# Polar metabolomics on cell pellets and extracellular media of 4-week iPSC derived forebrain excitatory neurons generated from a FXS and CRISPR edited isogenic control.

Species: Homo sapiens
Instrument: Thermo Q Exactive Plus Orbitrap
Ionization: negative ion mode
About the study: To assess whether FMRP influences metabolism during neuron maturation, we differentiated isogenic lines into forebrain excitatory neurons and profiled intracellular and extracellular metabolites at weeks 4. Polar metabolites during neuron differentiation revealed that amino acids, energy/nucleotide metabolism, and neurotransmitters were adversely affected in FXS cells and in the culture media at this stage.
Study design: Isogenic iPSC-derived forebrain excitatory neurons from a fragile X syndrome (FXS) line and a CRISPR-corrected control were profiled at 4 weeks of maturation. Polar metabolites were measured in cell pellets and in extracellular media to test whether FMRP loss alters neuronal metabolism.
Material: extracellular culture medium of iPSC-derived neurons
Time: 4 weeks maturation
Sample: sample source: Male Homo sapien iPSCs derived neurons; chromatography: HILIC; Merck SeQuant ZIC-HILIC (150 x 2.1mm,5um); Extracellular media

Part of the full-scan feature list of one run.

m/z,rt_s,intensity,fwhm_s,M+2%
314.906,590,1.2e5,30,-
174.946,591,4.9e5,36,-
216.928,591,3.5e5,45,-
176.935,591,1.9e5,32,-
336.888,591,1.2e5,30,-
136.961,591,1.1e5,55,-
170.996,592,2.0e5,142,-
152.985,592,1.2e5,14,-
312.892,592,1.1e5,23,-
311.169,594,3.1e5,87,-
325.185,594,3.0e5,74,-
234.914,594,2.1e5,23,-
339.200,594,1.1e5,61,-
265.148,595,1.4e5,87,-
118.950,595,1.4e5,57,-
131.035,597,7.0e5,14,-
136.051,597,5.0e5,6,-
189.051,597,2.4e5,12,-
155.065,597,1.1e5,49,-
263.098,600,3.1e5,29,-
238.910,600,1.1e5,47,-
297.153,600,1.2e5,87,-
213.985,601,3.1e5,13,-
263.125,601,1.6e5,14,-
136.949,601,1.0e5,58,-
281.108,603,3.3e5,29,-
117.020,603,1.1e5,6,-
224.916,605,1.1e5,49,-
176.941,607,9.7e4,55,-
199.969,613,5.5e5,13,-
303.084,613,3.1e5,9,-
285.073,613,1.1e5,9,-
425.082,613,1.0e5,13,6
219.562,616,2.7e5,12,-
136.051,617,6.1e5,23,-
164.046,617,1.9e5,39,-
150.030,617,1.8e5,41,-
191.057,617,1.7e5,59,-
117.020,617,1.4e5,10,-
94.003,617,1.4e5,12,-
